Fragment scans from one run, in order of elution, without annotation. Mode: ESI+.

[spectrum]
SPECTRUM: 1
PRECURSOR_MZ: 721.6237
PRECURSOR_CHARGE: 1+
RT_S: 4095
# Product m/z	int
184.0956	28.64
185.2365	2.98
454.7035	4.87
469.3623	8.06
539.7828	2.93
580.8058	4.60
595.5493	100.00
596.4160	10.99
597.7559	3.99
616.8182	4.24
637.6499	6.24
644.9600	4.91
647.7988	2.80
660.9764	7.68
661.9832	7.35
662.9907	6.95
663.9600	6.80
664.9021	7.66
665.7930	8.77
679.8850	3.42
685.0061	3.79
685.8427	10.83
686.7903	5.73
688.8351	5.97
689.8308	4.61
702.9698	89.65
703.9285	94.24
705.0170	25.78

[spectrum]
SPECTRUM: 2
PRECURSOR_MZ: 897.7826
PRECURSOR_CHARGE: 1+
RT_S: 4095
# Product m/z	int
184.1306	100.00
184.8548	9.03
475.6501	5.20
476.5763	10.68
477.5405	3.27
502.7331	3.26
598.8458	3.52
612.8687	3.05
613.7518	14.71
614.8079	11.26
615.7782	21.11
616.8501	9.28
619.7758	3.27
634.7676	3.07
641.8763	4.17
642.8589	4.11
644.9348	2.79
713.9520	16.08
731.0530	2.90
743.8750	3.79
784.9775	6.97
785.9066	30.58
787.0210	13.84
839.0162	2.79
863.2769	2.90
880.1730	40.87
881.1509	66.56
882.1014	5.64

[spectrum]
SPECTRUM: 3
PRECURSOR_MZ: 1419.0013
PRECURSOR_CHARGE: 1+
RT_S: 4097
# Product m/z	int
521.2739	20.58
548.8593	17.47
575.8075	15.36
576.7977	19.86
790.8088	21.62
807.8203	16.84
825.7150	35.55
832.7671	26.58
843.6898	82.82
844.7040	41.81
853.7664	37.63
871.8032	24.10
872.6014	27.33
973.4156	16.02
1005.0917	18.89
1078.8771	18.13
1094.3292	20.70
1327.5470	16.02
1331.7295	20.72
1346.9735	21.66
1347.5909	28.54
1358.6261	56.46
1359.5079	17.52
1372.5854	31.72
1374.5732	17.71
1382.4598	50.00
1383.3300	16.83
1401.4850	100.00

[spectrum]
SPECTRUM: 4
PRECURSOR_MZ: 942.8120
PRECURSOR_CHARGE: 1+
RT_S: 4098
# Product m/z	int
575.6832	6.21
591.7507	1.37
601.7473	2.93
603.7365	62.99
604.6052	2.39
605.7508	1.39
615.7660	1.49
617.7182	5.65
619.8138	3.70
623.8044	1.93
629.7509	4.86
641.8379	1.32
643.7367	98.58
644.7834	2.73
645.7595	3.69
657.8439	1.33
669.7983	3.37
671.8645	3.99
801.0043	2.48
841.0043	1.55
882.1986	1.70
883.1554	3.44
884.2408	1.38
908.0551	12.34
924.1486	6.35
925.1620	21.29
926.0676	100.00
927.0171	2.19

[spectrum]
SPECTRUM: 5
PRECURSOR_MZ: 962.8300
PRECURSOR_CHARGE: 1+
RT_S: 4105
# Product m/z	int
579.8513	12.70
605.8973	26.83
606.9244	9.01
607.8431	9.40
617.8098	5.53
619.8035	5.98
625.8481	7.32
627.8616	10.65
629.8398	8.87
631.7565	11.07
643.7635	37.79
645.6057	25.71
679.9233	11.30
680.8634	5.33
772.0216	6.03
785.9263	6.15
822.0299	9.30
900.1886	5.48
903.1621	7.49
910.1277	41.82
912.0854	90.09
927.2917	24.18
928.1444	100.00
929.1464	5.63
931.1500	4.82
944.3142	19.42
945.1572	88.13
946.1045	57.13

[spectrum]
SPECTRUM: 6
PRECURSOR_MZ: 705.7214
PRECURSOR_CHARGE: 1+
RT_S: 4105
# Product m/z	int
184.1195	16.52
185.0878	2.55
327.4051	2.35
382.6848	2.57
550.8509	4.32
564.5427	3.96
574.8792	3.77
579.6344	10.19
605.9065	2.25
631.9402	2.50
644.9219	2.52
645.8986	9.40
646.8492	5.58
647.7986	6.82
648.8741	2.92
649.7421	2.58
659.8194	4.27
660.9689	3.05
661.8406	3.41
663.9990	3.30
669.9492	12.30
670.9551	2.59
673.0175	3.81
673.9614	2.71
677.8315	4.57
686.9634	24.32
687.9412	100.00
688.8719	21.74

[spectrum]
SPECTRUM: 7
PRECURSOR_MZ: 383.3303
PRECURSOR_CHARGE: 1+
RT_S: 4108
# Product m/z	int
81.0466	2.55
107.1228	3.79
109.1405	4.83
145.1269	2.65
157.1367	10.67
169.1839	1.73
189.2337	3.19
199.2002	2.21
201.2474	2.49
213.1971	3.36
219.2704	2.56
229.2523	5.18
239.2912	4.85
243.3090	2.47
253.3094	8.66
260.1293	1.45
271.2620	4.00
285.3144	3.41
295.3566	2.41
301.3455	1.89
322.8515	3.21
327.3954	4.01
364.4153	2.55
365.4277	100.00
366.3200	6.01

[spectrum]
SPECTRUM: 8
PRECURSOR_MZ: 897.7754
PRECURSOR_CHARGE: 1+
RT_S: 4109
# Product m/z	int
184.1838	98.35
439.4276	4.32
467.5017	6.67
468.5229	6.33
476.6586	4.72
538.6771	4.82
549.6960	4.10
603.8923	4.76
613.7468	9.45
614.7458	7.40
615.7476	21.69
641.6957	11.71
711.0017	5.84
712.9650	4.63
720.8533	4.38
721.9634	4.85
738.9314	6.59
755.7852	4.38
767.9974	5.29
784.9105	8.34
785.9198	9.15
810.9069	4.96
838.0177	13.16
839.0458	9.59
840.0793	5.40
879.3529	25.68
880.0956	100.00
881.0143	6.64

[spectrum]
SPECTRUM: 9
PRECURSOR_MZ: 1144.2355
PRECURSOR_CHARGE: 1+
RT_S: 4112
# Product m/z	int
504.5157	10.73
514.6988	11.95
531.6334	8.00
539.7612	7.41
540.7349	26.47
541.7596	23.61
552.8721	10.43
555.5048	7.55
556.6447	11.49
557.6454	11.50
566.8754	24.00
578.9482	19.84
585.6994	8.16
590.9041	10.12
592.8652	80.94
659.9969	8.28
788.9188	32.80
792.1122	7.93
843.7152	8.01
891.8932	31.19
892.7733	13.03
994.6553	13.73
1064.3173	9.94
1084.5333	19.80
1101.2338	18.73
1108.4728	15.27
1126.4409	100.00
1135.7450	10.33

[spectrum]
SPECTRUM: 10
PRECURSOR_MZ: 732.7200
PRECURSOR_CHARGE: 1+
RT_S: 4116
# Product m/z	int
95.0855	3.03
97.1012	4.39
109.1011	3.93
111.1167	3.20
123.1168	3.82
124.9996	1.90
125.1328	1.64
137.1324	1.93
151.1476	2.37
165.1633	1.34
184.0732	100.00
264.2678	1.02
675.6180	1.27

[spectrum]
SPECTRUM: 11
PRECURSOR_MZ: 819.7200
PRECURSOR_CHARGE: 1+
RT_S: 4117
# Product m/z	int
518.6632	5.96
520.6632	20.90
521.6564	28.69
522.6420	28.08
523.6562	12.50
524.7010	7.53
545.5591	5.98
546.6670	19.87
547.6779	45.36
548.6790	73.14
549.6741	81.69
550.6707	64.11
551.6549	6.40
567.6447	6.71
573.7166	7.86
574.6779	26.88
575.7873	30.79
576.7786	37.79
577.7421	14.95
578.6959	17.61
602.7932	10.97
603.7567	19.86
604.7196	22.63
634.7958	31.96
785.0541	19.04
801.1837	7.62
802.0376	29.47
802.9470	100.00

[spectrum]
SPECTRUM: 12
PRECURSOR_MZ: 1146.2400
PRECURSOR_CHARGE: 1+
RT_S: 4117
# Product m/z	int
487.5588	10.00
489.5466	8.25
538.9282	6.32
540.7693	6.30
541.6060	12.48
552.8129	47.75
554.1786	7.62
554.8225	7.91
564.7679	6.71
567.0673	9.53
580.8451	8.06
584.6834	7.96
585.8153	8.22
592.8627	6.65
594.1539	12.77
594.9055	100.00
608.8907	11.00
613.7205	9.75
659.9100	6.04
789.9795	9.38
790.8574	11.76
838.9166	7.97
1104.4155	7.87
1110.3029	7.47
1114.2461	28.74
1128.3516	44.36
1129.2101	9.22
1137.3630	7.21

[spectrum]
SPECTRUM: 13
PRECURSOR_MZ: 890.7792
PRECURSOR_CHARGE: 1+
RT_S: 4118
# Product m/z	int
549.7380	11.70
551.6702	8.56
569.6024	5.86
573.6835	8.11
575.6873	40.23
576.6672	3.68
577.7075	98.24
579.7449	7.96
589.6519	13.50
591.6774	73.73
593.7647	5.13
599.7310	7.37
601.7341	16.31
603.7087	55.91
605.7845	12.99
617.7340	63.33
619.7505	11.68
631.7217	4.07
733.8704	5.87
803.7957	5.76
830.9229	5.01
831.9199	4.02
847.9023	14.33
854.8749	5.58
855.9739	55.42
872.2969	9.80
873.1663	26.93
874.0056	100.00

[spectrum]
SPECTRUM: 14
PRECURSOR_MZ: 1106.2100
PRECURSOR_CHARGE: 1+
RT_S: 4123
# Product m/z	int
296.3307	3.76
297.3339	2.42
495.4417	1.04
501.3778	1.19
534.6043	1.09
535.5974	1.86
552.6072	50.63
553.6104	100.00
554.6141	51.12

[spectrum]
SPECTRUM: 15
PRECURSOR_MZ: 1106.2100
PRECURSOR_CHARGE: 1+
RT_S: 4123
# Product m/z	int
535.8679	1.08
552.8494	53.86
553.8070	100.00
554.7749	50.98
555.4125	2.93

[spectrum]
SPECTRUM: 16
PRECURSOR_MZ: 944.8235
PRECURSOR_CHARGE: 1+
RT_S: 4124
# Product m/z	int
575.7355	2.23
603.7411	64.84
604.7345	3.92
605.8021	3.33
617.7634	3.68
619.8295	6.02
624.7704	1.71
625.7086	3.50
629.7579	3.49
631.8671	1.21
643.7784	2.49
644.8611	3.32
645.7596	100.00
646.3867	3.53
647.8845	1.27
671.7323	2.39
673.8947	1.64
882.1532	1.37
883.9136	1.78
885.1212	2.29
894.1699	1.28
900.0400	1.99
909.1451	1.42
910.0726	5.08
926.3042	6.60
927.3256	22.69
928.1060	89.40
929.1759	1.73

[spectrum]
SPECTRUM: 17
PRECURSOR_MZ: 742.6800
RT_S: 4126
# Product m/z	int
496.6559	100.00
498.5299	3.18
523.6865	8.61
524.6700	36.82
525.6727	53.86
526.7271	1.37
552.7366	2.59
553.6698	4.58
601.8154	3.64
683.8259	2.35
684.8324	2.52
712.0104	1.70
713.0118	1.43
723.9453	15.95
724.9355	17.22
725.8711	1.59

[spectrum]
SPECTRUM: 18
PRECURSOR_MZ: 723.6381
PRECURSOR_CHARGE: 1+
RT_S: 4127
# Product m/z	int
438.6701	8.07
439.7918	5.66
471.3538	7.41
578.9164	16.93
593.0023	6.30
596.8010	11.23
597.7222	7.17
599.8661	17.64
604.0103	5.55
606.8370	19.43
619.0471	6.16
625.7169	18.03
647.0107	5.52
660.1233	8.00
661.0615	8.64
662.9199	17.94
663.8142	13.89
664.7698	9.45
665.8986	14.10
667.0182	14.10
667.8516	9.88
679.9839	7.59
680.9070	9.10
688.0426	8.97
688.9705	9.73
704.9189	60.96
705.8853	100.00
706.8280	46.95

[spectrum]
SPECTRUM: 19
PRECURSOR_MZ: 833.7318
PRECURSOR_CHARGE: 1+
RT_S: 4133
# Product m/z	int
184.1968	17.06
355.3093	10.05
521.7257	8.17
534.6956	14.18
535.5971	8.54
536.6401	10.94
549.6719	11.15
560.7126	10.81
561.7319	14.68
562.7423	9.91
574.8364	8.61
575.7321	13.41
576.9418	18.89
577.7555	13.04
578.6599	16.53
581.6129	16.75
589.7554	13.78
590.7406	10.54
605.6991	11.56
746.7612	8.36
756.0818	9.13
773.9413	15.86
774.8322	15.34
777.5934	17.51
788.0762	8.76
815.1158	22.86
816.0304	100.00
817.0070	54.64

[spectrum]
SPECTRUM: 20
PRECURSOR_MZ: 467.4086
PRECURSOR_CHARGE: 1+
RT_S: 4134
# Product m/z	int
83.0303	3.39
109.1446	50.34
127.1216	2.05
137.1189	21.72
143.0265	2.35
184.1867	1.78
211.2487	100.00
212.0662	6.56
237.2960	1.65
239.2500	47.53
240.0583	5.14
285.1071	4.09
317.3079	1.58
354.6711	1.84
363.6957	1.49
365.4069	9.16
390.3382	1.85
406.6790	1.74
408.8444	3.75
409.4947	6.24
424.4875	4.68
432.5323	2.94
449.5495	38.33
458.7167	6.54

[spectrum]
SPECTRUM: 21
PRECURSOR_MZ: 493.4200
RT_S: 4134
# Product m/z	int
123.1553	87.65
135.1715	100.00
137.1442	41.79
139.1033	17.74
149.1920	65.40
165.2065	20.75
177.1863	16.39
184.0205	12.73
191.2453	35.41
209.2581	74.13
209.8910	18.32
229.2733	20.14
238.1452	26.52
258.0686	7.73
266.1926	12.89
285.3313	71.05
311.1919	10.84
367.6523	9.34
395.7563	6.80
433.4164	36.20
448.6720	11.41
457.7009	21.72
474.6648	31.04
476.5797	36.20

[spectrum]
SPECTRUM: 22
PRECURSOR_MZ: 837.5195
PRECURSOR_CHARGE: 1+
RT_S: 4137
# Product m/z	int
340.2008	25.74
462.4493	8.26
464.2458	9.61
521.7881	3.80
522.7811	4.51
530.7880	6.28
552.8173	5.27
556.6945	5.37
582.7183	6.80
583.6830	9.14
584.9224	4.16
585.6527	5.64
594.7757	4.15
611.6787	5.63
654.7686	5.47
712.9879	5.76
752.0865	4.34
777.2290	7.86
777.9280	28.87
778.8757	100.00
779.8428	12.47
780.9485	75.12
781.9371	31.84
794.0258	5.92
802.0042	4.66
819.1389	24.76
820.1053	52.65
820.8051	25.24

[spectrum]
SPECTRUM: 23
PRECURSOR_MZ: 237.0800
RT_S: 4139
# Product m/z	int
116.9679	46.41
134.9784	5.99
152.9890	1.79
195.0359	100.00
237.0829	12.32

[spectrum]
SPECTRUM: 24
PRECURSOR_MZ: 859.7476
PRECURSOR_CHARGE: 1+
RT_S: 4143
# Product m/z	int
184.1302	22.78
505.5939	9.06
575.8436	7.33
577.5688	15.49
581.7174	6.87
586.6987	12.65
595.6082	6.93
602.8693	14.44
603.7897	7.24
604.7703	16.15
605.7971	20.09
631.6938	10.79
633.7605	10.16
673.8458	6.96
674.8068	27.07
719.0090	16.04
772.0543	12.65
772.9376	15.36
799.9998	20.86
801.1833	10.27
802.0830	20.98
803.7665	19.03
824.9834	13.17
828.0614	11.58
831.7902	14.72
841.2057	38.62
842.1742	100.00
843.0620	37.30

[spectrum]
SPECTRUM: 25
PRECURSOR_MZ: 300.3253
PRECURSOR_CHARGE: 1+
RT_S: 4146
# Product m/z	int
154.9091	5.11
159.1979	1.34
167.2130	1.47
178.2060	2.35
200.1429	3.05
222.2242	5.79
238.2250	7.28
265.3030	2.49
271.3234	4.70
283.3292	100.00

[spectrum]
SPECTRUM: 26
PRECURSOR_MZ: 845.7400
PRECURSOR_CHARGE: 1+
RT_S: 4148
# Product m/z	int
184.1898	8.71
520.7751	4.67
521.7021	12.05
522.6871	15.89
523.6759	5.27
524.6743	3.26
535.8661	3.68
545.6898	11.54
546.7094	23.34
547.6880	32.15
548.7245	50.20
549.7410	4.71
550.7180	3.35
573.7294	50.78
574.7239	100.00
575.7166	32.62
576.7196	42.26
577.8010	4.85
599.7582	2.86
600.7972	6.22
601.7422	4.75
602.7443	9.43
604.8120	4.55
660.9371	3.81
810.9698	10.10
827.2695	5.76
828.1160	13.75
828.9960	75.78

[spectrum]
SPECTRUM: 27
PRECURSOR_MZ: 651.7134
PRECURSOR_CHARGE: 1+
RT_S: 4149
# Product m/z	int
95.0855	4.83
97.1009	3.53
109.1008	2.82
111.0042	1.57
123.1168	1.98
130.0854	2.88
171.0441	1.42
178.0082	1.30
182.2231	1.42
267.2677	9.86
268.2711	6.27
295.2991	100.00
296.3025	82.18
323.3303	84.42
324.3338	84.28
328.3557	3.54
329.3605	4.16
351.3610	4.22
352.3636	4.85
353.0211	1.71
356.3799	2.15
357.3887	4.10
562.6299	2.59
563.6339	4.98
567.6252	2.61
633.6641	4.05

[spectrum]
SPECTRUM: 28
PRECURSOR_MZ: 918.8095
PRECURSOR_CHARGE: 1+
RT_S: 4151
# Product m/z	int
479.5526	6.46
493.5995	11.57
573.8447	8.36
575.7653	5.46
577.7803	7.93
578.7819	3.77
579.8145	14.69
593.7938	3.45
595.8741	3.94
597.7212	15.45
599.7751	10.15
601.7667	56.05
603.7828	100.00
604.6592	5.47
605.7841	6.20
617.7565	21.88
619.7917	89.40
620.7799	4.46
621.7527	3.47
623.7478	11.21
629.8394	3.50
645.8182	19.57
647.7949	4.16
866.0934	8.19
884.0349	80.66
900.3330	7.03
901.2957	14.92
902.0884	87.35

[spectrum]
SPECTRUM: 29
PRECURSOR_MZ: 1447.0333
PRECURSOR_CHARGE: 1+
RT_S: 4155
# Product m/z	int
521.3591	5.81
576.6299	6.26
689.8446	6.86
836.9921	8.67
841.8408	12.82
844.8241	12.72
851.8400	6.88
853.8330	28.03
854.8431	30.00
861.1321	14.44
862.0951	6.34
862.8619	7.48
871.7406	72.31
872.8179	100.00
873.8778	6.26
882.8761	5.65
899.9302	11.61
901.0057	7.73
1111.0844	6.01
1167.2042	7.26
1205.7228	7.79
1237.7151	5.93
1355.9050	6.99
1387.7468	20.00
1401.5336	8.10
1420.9137	9.05
1428.6150	31.15
1429.5223	18.32

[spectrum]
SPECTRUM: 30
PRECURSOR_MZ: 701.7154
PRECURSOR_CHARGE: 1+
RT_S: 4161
# Product m/z	int
169.1675	2.32
253.3071	3.89
281.3408	5.58
477.7074	7.73
505.7545	4.22
519.7213	5.66
533.7418	6.10
547.7214	4.23
561.7656	7.07
575.7214	5.56
585.9032	2.73
589.7838	5.14
603.8973	3.99
613.8192	3.55
617.9070	6.53
625.8578	2.42
627.8350	2.64
631.9067	5.42
641.8116	3.53
643.8201	6.58
645.8774	8.27
655.9676	5.10
665.9088	11.74
682.9661	7.54
683.9208	100.00
684.7260	8.46

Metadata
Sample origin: Homo sapiens
Acquired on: LTQ Orbitrap Velos
Study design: Lipidomics of primary human airway epithelial cells infected with icMERS-CoV or mock-infected, sampled over a 0-48 h time course. The study asks how the host lipid profile changes during coronavirus infection.
Material: primary human airway epithelial cells
Time: 48 h
Treatment: icMERS-CoV infection
Method: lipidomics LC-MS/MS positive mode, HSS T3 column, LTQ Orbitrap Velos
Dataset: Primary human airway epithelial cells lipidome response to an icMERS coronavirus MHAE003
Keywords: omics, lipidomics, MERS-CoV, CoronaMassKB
